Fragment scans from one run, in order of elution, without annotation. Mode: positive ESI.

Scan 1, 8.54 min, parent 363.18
s (above 40% of base peak): 285.1483; 331.1537; 363.1800
m (10-40%): 157.1014; 171.1172; 173.0961; 183.1177; 197.1330; 215.1069; 225.1279; 229.1223; 239.1431; 243.1025; 243.1369; 257.1545; 267.1382; 271.1333; 303.1226; 303.1593; 313.1432; 317.1746; 345.1700

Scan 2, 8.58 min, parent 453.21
s (above 40% of base peak): 453.2134
m (10-40%): 133.1010; 173.0964; 177.0907; 199.1124; 203.1068; 211.1115; 213.0909; 227.1071; 241.1232; 255.1384; 269.1529; 273.1125; 283.1324; 287.1277; 301.1446; 343.1182; 343.1549; 375.1811; 403.1768; 421.1476; 447.3475

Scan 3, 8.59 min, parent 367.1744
s (above 40% of base peak): 367.1751
m (10-40%): 152.0447; 215.1071; 229.1222; 275.1291
w (below 10%): 159.0811; 159.1178; 171.1173; 173.0968; 187.1124; 189.0913; 205.1232; 211.1128; 243.1019; 247.1321; 257.1167; 289.1443; 303.1234; 307.1182; 307.1546; 317.1387; 335.1505

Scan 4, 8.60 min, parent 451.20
s (above 40% of base peak): 451.2060
m (10-40%): 157.1013; 313.1430; 341.1380; 359.1489; 373.1635; 419.1701
w (below 10%): 107.0859; 109.0648; 121.0651; 171.1166; 211.1119; 253.1218; 271.1324; 281.1167; 285.1115; 299.1276; 331.1544; 345.1706; 355.1920; 391.1758; 447.3461

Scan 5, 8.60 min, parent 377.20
s (above 40% of base peak): 211.1120; 239.1071; 257.1169; 281.1530; 285.1483; 299.1283; 299.1640; 313.1792; 317.1384; 317.1753; 327.1586; 345.1326; 345.1707; 359.1859; 377.1963
m (10-40%): 171.1169; 229.1213; 253.1589; 257.1535; 271.1324; 271.1693; 331.1906

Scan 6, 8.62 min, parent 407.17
s (above 40% of base peak): 407.1671
m (10-40%): 297.1478; 329.1747; 371.2783
w (below 10%): 121.1011; 171.1168; 189.0906; 227.1067; 241.1206; 255.1384; 269.1167; 269.1553; 287.1269; 297.1110; 301.1427; 315.1212; 315.1588; 347.1853; 357.1699; 375.1388; 375.1801; 389.1957

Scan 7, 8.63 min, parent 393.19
s (above 40% of base peak): 301.1428; 315.1588; 393.1914
m (10-40%): 157.1013; 171.1169; 199.1119; 227.1074; 241.1228; 255.1384; 259.1330; 269.1536; 273.1152; 273.1485; 283.1328; 287.1280; 297.1476; 301.1059; 333.1700; 343.1541; 357.1689; 361.1267; 361.1655

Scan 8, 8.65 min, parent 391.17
s (above 40% of base peak): 149.0236; 391.1739
m (10-40%): 271.1330; 313.1430; 359.1486
w (below 10%): 167.0340; 183.1172; 197.0961; 197.1328; 211.1119; 225.1277; 239.1080; 243.1382; 253.1226; 285.1488; 299.1278; 313.1797; 331.1546; 341.1750; 345.1703; 373.1629; 373.2019

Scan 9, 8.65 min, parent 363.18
s (above 40% of base peak): 285.1483; 363.1797
m (10-40%): 157.1010; 171.1168; 183.1167; 197.1326; 215.1066; 225.1277; 229.1221; 243.1016; 243.1387; 257.1173; 257.1537; 267.1379; 271.1324; 299.1643; 303.1220; 303.1588; 313.1429; 317.1751; 331.1541; 345.1707

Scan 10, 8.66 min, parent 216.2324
s (above 40% of base peak): 198.2218
m (10-40%): 83.0857; 97.1012
w (below 10%): 111.1170; 216.2328

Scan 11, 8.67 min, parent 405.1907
s (above 40% of base peak): 405.1899
m (10-40%): 145.1015; 253.1219; 267.1372; 285.1487; 295.1329; 313.1425; 327.1597; 345.1708; 373.1656; 387.1800
w (below 10%): 123.0802; 143.0860; 157.1013; 199.1126; 211.1120; 225.0914; 227.1070; 281.1532; 313.1787; 355.1538; 387.2185

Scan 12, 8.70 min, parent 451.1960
s (above 40% of base peak): 451.2021
m (10-40%): 341.1387
w (below 10%): 145.1014; 159.0807; 201.0913; 225.1275; 229.1222; 231.1009; 239.1067; 253.1226; 285.1486; 299.1278; 313.1424; 313.1808; 327.1595; 341.1778; 359.1481; 373.1641; 391.1753; 415.1723; 419.1689; 447.3467

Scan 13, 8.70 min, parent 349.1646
s (above 40% of base peak): 349.1633
m (10-40%): 119.0856; 171.1169; 173.1329; 187.1118; 197.1333; 211.1130; 215.1070; 229.0859; 229.1223; 243.1383; 257.1176; 271.1329; 271.1670; 275.1278; 285.1843; 289.1431; 289.1791; 303.1583; 317.1384; 331.1547; 331.1891

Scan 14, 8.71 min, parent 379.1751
s (above 40% of base peak): 379.1753
m (10-40%): 107.0860; 157.1014; 159.1178; 171.1173; 199.1124; 203.1074; 213.1278; 217.1233; 227.1072; 241.1223; 245.1181; 259.1343; 273.1496; 283.1339; 287.1288; 301.1442; 319.1549; 329.1385; 347.1496; 361.1658; 361.2026

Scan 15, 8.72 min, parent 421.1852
s (above 40% of base peak): 421.1894
m (10-40%): 262.2533; 269.1174; 329.1382; 343.1854; 389.1591
w (below 10%): 107.0854; 121.1013; 133.1015; 173.0963; 199.1117; 227.1070; 241.1227; 283.1324; 287.1286; 301.1432; 311.1275; 315.1595; 343.1540; 361.1654; 371.1480; 403.1747

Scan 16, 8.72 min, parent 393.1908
s (above 40% of base peak): 393.1906
m (10-40%): 159.1175; 171.1167; 185.0967; 199.1115; 209.1337; 227.1071; 241.1229; 255.1392; 269.1535; 273.1140; 273.1484; 283.1332; 287.1640; 297.1479; 301.1440; 315.1587; 333.1700; 343.1547; 347.1865; 361.1651; 375.1815

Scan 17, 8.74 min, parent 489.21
s (above 40% of base peak): 489.2114
w (below 10%): 107.0855; 109.0650; 119.0853; 123.0809; 133.1012; 143.0858; 149.0965; 159.0807; 161.0957; 175.1123; 213.0915; 215.1074; 227.1068; 309.1468; 337.1806; 365.1755; 369.1700; 383.1855; 397.1664; 447.3488; 457.1823

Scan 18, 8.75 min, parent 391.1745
s (above 40% of base peak): 149.0235; 391.1736
m (10-40%): 299.1279; 313.1427; 359.1487
w (below 10%): 157.1013; 167.0343; 171.1167; 211.1118; 225.1278; 229.1232; 253.1223; 267.1376; 271.1329; 281.1177; 285.1489; 313.1795; 317.1385; 331.1545; 345.1697; 373.1625; 373.2018

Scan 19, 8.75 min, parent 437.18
s (above 40% of base peak): 437.1761
m (10-40%): 327.1580; 405.1465
w (below 10%): 135.0801; 145.1006; 229.1212; 239.1063; 243.1007; 253.1213; 257.1160; 267.0998; 271.1313; 285.1115; 299.1255; 299.1628; 313.1048; 317.1362; 327.1204; 345.1321; 359.1474; 359.1847; 377.1568

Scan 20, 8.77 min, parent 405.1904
s (above 40% of base peak): 405.1904
m (10-40%): 225.1288; 253.1216; 267.1379; 271.1323; 313.1432; 327.1591; 345.1705; 373.1635; 387.1796
w (below 10%): 95.0855; 107.0858; 135.0805; 157.1014; 161.0958; 173.0960; 239.1430; 243.1011; 281.1530; 285.1481; 295.1309; 387.2200

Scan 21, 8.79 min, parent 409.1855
s (above 40% of base peak): 197.0965; 199.1126; 211.1119; 215.1073; 225.1281; 229.0858; 229.1225; 239.1072; 243.1377; 257.1166; 271.1328; 285.1120; 289.1436; 299.1277; 299.1638; 313.1431; 317.1388; 331.1536; 345.1339; 349.1660; 359.1489; 377.1600

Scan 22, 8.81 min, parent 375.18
s (above 40% of base peak): 375.1791
m (10-40%): 209.1324; 227.1066; 255.1370; 269.1539; 283.1326; 297.1480; 315.1583; 329.1740; 343.1546
w (below 10%): 121.1013; 157.1012; 195.1167; 197.1327; 237.1277; 241.1228; 255.1023; 279.1376; 311.2005; 315.1220; 357.1688; 357.2078

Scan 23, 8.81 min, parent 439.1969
s (above 40% of base peak): 109.0649; 161.0964; 173.0962; 185.0963; 189.0913; 213.0910; 215.1072; 227.1067; 241.1228; 245.1177; 255.1028; 269.1172; 283.1331; 287.1270; 301.1079; 301.1434; 315.1230; 329.1387; 347.1501; 365.1617; 403.1728; 407.1693

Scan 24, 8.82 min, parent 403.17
s (above 40% of base peak): 403.1727
w (below 10%): 107.0857; 119.0857; 195.1164; 223.1123; 229.1225; 241.1228; 255.1375; 283.1331; 283.1684; 297.1479; 307.1698; 311.1642; 325.1439; 325.1791; 343.1536; 343.1903; 353.1758; 357.2059; 367.1909; 371.1465; 385.2029

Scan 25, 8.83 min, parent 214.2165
s (above 40% of base peak): 214.2167
m (10-40%): 81.0701; 95.0856
w (below 10%): 83.0857; 85.0650; 97.1012; 109.1013; 111.1170; 123.1169; 137.1327; 184.2063; 196.2060; 197.1896

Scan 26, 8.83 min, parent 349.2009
s (above 40% of base peak): 193.0861; 203.1067; 219.1018; 229.1225; 257.1538; 285.1841; 331.1900; 349.2015
m (10-40%): 173.0962; 183.1170; 197.1328; 211.1484; 221.1171; 243.1381; 247.0968; 261.1486; 265.1071; 269.1894; 271.1683; 275.1643; 303.1951; 313.1781

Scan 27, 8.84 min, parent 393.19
s (above 40% of base peak): 301.1429; 315.1589; 361.1642; 393.1910
m (10-40%): 157.1013; 213.0920; 213.1279; 227.1071; 227.1432; 241.1224; 255.1383; 269.1533; 273.1118; 273.1489; 283.1320; 283.1692; 287.1276; 287.1649; 329.1374; 333.1317; 333.1698; 343.1547

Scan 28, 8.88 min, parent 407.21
s (above 40% of base peak): 173.0953; 185.0957; 227.1064; 255.0999; 255.1378; 269.1161; 269.1534; 283.1313; 297.1094; 297.1464; 301.1417; 315.1205; 315.1575; 329.1371; 329.1732; 343.1531; 347.1465; 357.1688; 375.1400; 375.1839; 389.1938; 407.2060

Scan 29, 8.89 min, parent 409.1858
s (above 40% of base peak): 409.1888
m (10-40%): 145.1014; 187.1119; 211.1121; 215.1077; 225.0912; 229.1222; 243.1013; 243.1387; 257.1166; 271.1331; 285.1487; 289.1433; 299.1276; 299.1639; 317.1386; 331.1541; 335.1497; 349.1658; 373.1634; 377.1599; 391.1775

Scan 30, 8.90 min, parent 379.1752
s (above 40% of base peak): 379.1740
m (10-40%): 107.0858; 133.1014; 157.1013; 171.1173; 187.1122; 199.1117; 213.1276; 227.1072; 241.1227; 245.1181; 259.1334; 269.1176; 273.1490; 287.1279; 287.1634; 301.1430; 301.1791; 305.1372; 319.1534; 329.1382; 347.1508

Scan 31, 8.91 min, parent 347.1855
s (above 40% of base peak): 301.1794; 329.1748; 347.1857
m (10-40%): 107.0855; 133.1014; 157.1016; 173.0962; 185.1331; 199.1119; 213.1277; 227.1070; 227.1436; 241.1228; 245.1181; 255.1023; 255.1385; 269.1176; 269.1524; 283.1690; 287.1277; 287.1632; 315.1585

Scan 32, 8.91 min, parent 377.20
s (above 40% of base peak): 257.1173; 285.1483; 299.1643; 317.1752; 345.1711; 359.1865; 377.1964
m (10-40%): 157.1017; 187.1123; 197.1331; 211.1112; 225.1282; 243.1382; 257.1538; 271.1342; 271.1680; 281.1536; 299.1281; 317.1386; 327.1598; 331.1917; 345.1323

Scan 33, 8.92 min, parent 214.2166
s (above 40% of base peak): 214.2167
m (10-40%): 81.0701; 95.0856
w (below 10%): 83.0857; 97.1012; 109.1013; 123.1168; 137.1327; 149.9406; 196.2058; 197.1897

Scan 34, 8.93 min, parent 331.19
s (above 40% of base peak): 313.1798; 331.1904
m (10-40%): 109.1014; 111.1169; 159.0808; 169.1016; 173.0965; 183.1163; 185.0964; 197.0965; 199.1121; 203.0700; 211.1124; 225.1277; 225.1636; 229.1221; 267.1743; 269.1897; 271.1332; 271.1690; 285.1852; 299.1281

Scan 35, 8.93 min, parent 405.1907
s (above 40% of base peak): 405.1897
m (10-40%): 267.1378; 285.1487; 313.1436; 327.1584; 345.1708; 373.1665; 387.1799
w (below 10%): 107.0858; 173.0967; 183.1172; 211.1122; 225.1274; 227.1076; 229.1226; 239.1067; 253.1220; 257.1537; 281.1173; 281.1528; 331.1542; 355.1530

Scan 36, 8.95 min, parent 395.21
s (above 40% of base peak): 145.1014; 157.1012; 159.0807; 171.1170; 173.0958; 201.0907; 215.1078; 229.0868; 229.1227; 243.1018; 243.1385; 257.1168; 257.1544; 275.1282; 285.1124; 285.1494; 303.1225; 303.1584; 331.1548; 335.1479; 345.1695; 363.1409

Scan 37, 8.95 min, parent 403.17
s (above 40% of base peak): 403.1731
w (below 10%): 81.0701; 119.0859; 189.0917; 199.1122; 223.1131; 227.1069; 237.1281; 255.1390; 265.1598; 283.1316; 283.1676; 311.1264; 325.1428; 325.1804; 339.1949; 343.1549; 357.2072; 367.1902; 371.1477; 385.1613; 385.2020

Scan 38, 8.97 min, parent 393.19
s (above 40% of base peak): 393.1905
m (10-40%): 171.1174; 199.1120; 213.1278; 227.1068; 241.1230; 245.1167; 255.1382; 259.1324; 269.1176; 269.1531; 273.1482; 283.1327; 297.1486; 301.1432; 315.1584; 319.1528; 329.1381; 333.1695; 343.1555; 361.1638; 375.1780

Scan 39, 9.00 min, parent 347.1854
s (above 40% of base peak): 269.1540; 347.1852
m (10-40%): 107.0854; 145.1015; 157.1013; 199.1120; 213.1276; 227.1072; 227.1440; 241.1221; 241.1598; 255.1019; 255.1380; 269.1176; 283.1701; 287.1282; 287.1641; 297.1488; 301.1796; 315.1213; 315.1590; 329.1749

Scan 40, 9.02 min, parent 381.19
s (above 40% of base peak): 171.1169; 173.0965; 187.1119; 189.0911; 191.1066; 201.0910; 215.1075; 225.1281; 229.1230; 243.1370; 247.1333; 257.1163; 261.1485; 271.1328; 285.1485; 289.1438; 303.1590; 321.1695; 331.1549; 349.1648; 363.1796; 381.1948

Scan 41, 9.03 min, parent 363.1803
s (above 40% of base peak): 363.1791
m (10-40%): 171.1172; 183.1166; 197.0965; 197.1326; 211.1117; 215.1068; 225.1266; 229.1230; 239.1439; 243.1372; 253.1226; 257.1547; 271.1331; 285.1482; 303.1228; 303.1592; 317.1751; 327.1586; 331.1542; 345.1695; 345.2071

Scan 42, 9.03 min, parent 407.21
s (above 40% of base peak): 107.0850; 119.0850; 199.1106; 227.1056; 227.1420; 241.1203; 255.1000; 255.1370; 269.1174; 269.1521; 273.1466; 283.1677; 287.1258; 297.1448; 315.1205; 315.1565; 329.1729; 347.1461; 347.1837; 357.1673; 375.1402; 389.1953

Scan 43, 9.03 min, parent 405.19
s (above 40% of base peak): 405.1902
m (10-40%): 253.1221; 295.1328; 299.1642; 313.1432; 327.1591; 345.1704; 373.1650; 387.1791
w (below 10%): 105.0701; 173.0964; 185.1328; 197.0956; 209.1328; 239.1080; 267.1385; 281.1545; 285.1484; 309.1472; 313.1800; 355.1548; 387.2185

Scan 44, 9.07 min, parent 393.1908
s (above 40% of base peak): 393.1909
m (10-40%): 203.1067; 213.1273; 227.1065; 237.1282; 241.1232; 245.1171; 245.1541; 255.1008; 255.1378; 269.1536; 273.1121; 273.1483; 283.1322; 297.1492; 301.1068; 301.1430; 315.1592; 333.1693; 343.1543; 361.1650; 375.1811

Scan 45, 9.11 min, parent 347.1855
s (above 40% of base peak): 301.1791; 347.1854
m (10-40%): 159.1173; 171.1173; 183.1170; 185.0963; 185.1321; 199.1122; 213.1275; 227.1081; 227.1429; 231.1021; 239.1808; 241.1584; 255.1387; 255.1739; 269.1538; 283.1689; 287.1635; 311.1643; 315.1594; 329.1744

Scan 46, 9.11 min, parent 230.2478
s (above 40% of base peak): 212.2375
m (10-40%): 83.0857; 230.2480
w (below 10%): 97.1013; 111.1168

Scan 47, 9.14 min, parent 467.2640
s (above 40% of base peak): 79.0545; 85.0286; 91.0391; 91.0543; 93.0700; 97.0286; 105.0700; 133.1013; 305.2111
m (10-40%): 81.0337; 81.0701; 95.0856; 107.0856; 119.0856; 121.1013; 127.0391; 131.0857; 135.1169; 145.1014; 147.1170; 171.1169; 213.1635

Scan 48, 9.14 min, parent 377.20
s (above 40% of base peak): 271.1707; 285.1483; 299.1638; 345.1700; 359.1857; 377.1964
m (10-40%): 157.1016; 171.1169; 183.1171; 211.1119; 215.1070; 225.1277; 239.1067; 243.1015; 257.1166; 257.1541; 281.1537; 285.1119; 313.1791; 317.1383; 317.1749; 327.1596

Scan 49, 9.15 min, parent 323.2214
s (above 40% of base peak): 121.1012; 133.1012; 135.1170; 147.1169; 213.1639; 231.1745; 323.2215
m (10-40%): 79.0544; 81.0701; 91.0543; 93.0699; 95.0856; 105.0700; 107.0856; 119.0855; 131.0856; 145.1013; 157.1014; 171.1171; 189.1637; 203.1794; 305.2107

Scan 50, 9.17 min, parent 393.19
s (above 40% of base peak): 393.1897
m (10-40%): 119.0854; 157.1018; 171.1172; 199.1119; 213.1278; 227.1071; 231.1018; 237.1277; 241.1233; 255.1385; 273.1484; 283.1331; 297.1481; 301.1427; 315.1591; 319.1529; 329.1379; 333.1696; 343.1533; 361.1652; 375.1790

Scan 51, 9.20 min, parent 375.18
s (above 40% of base peak): 375.1792
m (10-40%): 173.0970; 255.1381; 269.1534; 283.1328; 297.1482; 315.1586; 325.1433; 343.1547
w (below 10%): 95.0857; 105.0701; 107.0857; 227.1071; 237.1280; 241.1227; 265.1228; 297.1852; 329.1743; 343.1179; 357.1689; 357.2072; 361.1658

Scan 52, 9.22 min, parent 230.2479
s (above 40% of base peak): 212.2375
m (10-40%): 83.0857; 230.2481
w (below 10%): 97.1013

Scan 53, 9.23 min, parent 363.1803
s (above 40% of base peak): 363.1790
m (10-40%): 145.1016; 157.1012; 159.1173; 171.1169; 183.1170; 187.1118; 197.1324; 211.1119; 215.1073; 225.1281; 229.1218; 239.1063; 243.1388; 253.1225; 257.1537; 271.1328; 285.1483; 285.1852; 303.1589; 331.1540; 345.1685

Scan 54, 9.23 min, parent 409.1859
s (above 40% of base peak): 409.1901
m (10-40%): 171.1170; 187.1121; 197.0964; 215.1071; 225.1274; 229.1228; 243.1380; 257.1175; 257.1540; 271.1331; 275.1286; 285.1129; 289.1429; 299.1275; 299.1635; 303.1586; 317.1379; 331.1544; 349.1648; 359.1492; 377.1589

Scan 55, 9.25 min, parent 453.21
s (above 40% of base peak): 95.0856; 107.0856; 119.0856; 145.1336; 157.1017; 184.0736; 185.1320; 213.1283; 227.1078; 237.1279; 241.1228; 283.1321; 287.1282; 301.1433; 315.1591; 329.1386; 343.1545; 361.1657; 389.1629; 393.1902; 403.1765; 421.1849

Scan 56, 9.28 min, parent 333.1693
s (above 40% of base peak): 333.1687
m (10-40%): 119.0859; 133.1015; 157.1008; 171.1168; 185.0960; 185.1334; 199.1119; 213.1278; 227.1068; 227.1429; 241.1230; 255.1390; 259.1328; 269.1534; 273.1138; 273.1484; 287.1642; 287.2001; 301.1431; 315.1588; 315.1954

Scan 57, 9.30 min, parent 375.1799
s (above 40% of base peak): 375.1789
m (10-40%): 171.1169; 209.1330; 223.1127; 241.1222; 255.1381; 269.1537; 283.1326; 297.1490; 315.1580; 343.1553
w (below 10%): 105.0701; 119.0858; 133.1012; 145.1014; 157.1018; 237.1279; 255.1020; 265.1228; 297.1844; 325.1443; 357.1705

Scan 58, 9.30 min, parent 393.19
s (above 40% of base peak): 393.1892
m (10-40%): 81.0701; 157.1017; 171.1170; 187.1119; 215.1076; 217.1234; 227.1070; 231.1384; 241.1227; 255.1382; 269.1169; 273.1486; 283.1325; 287.1634; 301.1427; 315.1589; 315.1958; 333.1700; 343.1550; 361.1648; 375.1805

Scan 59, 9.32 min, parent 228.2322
s (above 40% of base peak): 228.2324
m (10-40%): 81.0701; 95.0856; 109.1013
w (below 10%): 83.0857; 85.0650; 93.0698; 97.1012; 111.0806; 111.1169; 119.0856; 123.1167; 133.1011; 135.1168; 137.0959; 137.1328; 147.1167; 151.1484; 175.1482; 193.1586; 210.2218; 211.1697

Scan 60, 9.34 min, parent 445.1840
s (above 40% of base peak): 445.1783
w (below 10%): 93.0701; 107.0856; 109.0650; 119.0859; 133.1017; 135.0806; 145.1016; 159.0809; 173.0965; 185.0965; 195.1173; 199.1121; 213.1276; 215.1074; 227.1079; 293.1530; 353.1396; 367.1907; 413.1560; 413.2009; 427.2124

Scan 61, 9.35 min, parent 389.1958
s (above 40% of base peak): 389.1954
m (10-40%): 197.0962; 209.1327; 255.1375; 269.1533; 283.1324; 297.1479; 311.1637; 315.1591; 329.1378; 329.1747; 357.1699; 371.1851
w (below 10%): 119.0858; 173.0964; 183.1170; 223.1487; 237.1276; 251.1434; 257.1168; 283.1685; 297.1130

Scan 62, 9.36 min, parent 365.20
s (above 40% of base peak): 157.1012; 171.1167; 185.1318; 213.0910; 227.1434; 231.1023; 231.1389; 241.1230; 245.1166; 245.1544; 255.1382; 259.1327; 259.1694; 269.1533; 273.1150; 273.1487; 287.1637; 305.1741; 315.1591; 333.1322; 333.1698; 365.1961

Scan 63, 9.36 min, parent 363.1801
s (above 40% of base peak): 363.1791
m (10-40%): 119.0857; 157.1012; 159.1173; 183.1169; 197.1326; 211.1121; 215.1068; 225.1280; 229.1230; 243.1389; 253.1226; 257.1546; 271.1328; 285.1482; 303.1223; 303.1587; 313.1430; 313.1791; 331.1538; 345.1698; 345.2064

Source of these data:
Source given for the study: environmental samples
Mass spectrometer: Q Exactive
Study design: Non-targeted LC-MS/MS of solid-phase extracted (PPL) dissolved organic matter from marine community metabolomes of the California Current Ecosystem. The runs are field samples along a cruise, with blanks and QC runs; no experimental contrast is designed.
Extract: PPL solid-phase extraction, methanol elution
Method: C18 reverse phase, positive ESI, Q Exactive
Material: seawater dissolved organic matter
Title: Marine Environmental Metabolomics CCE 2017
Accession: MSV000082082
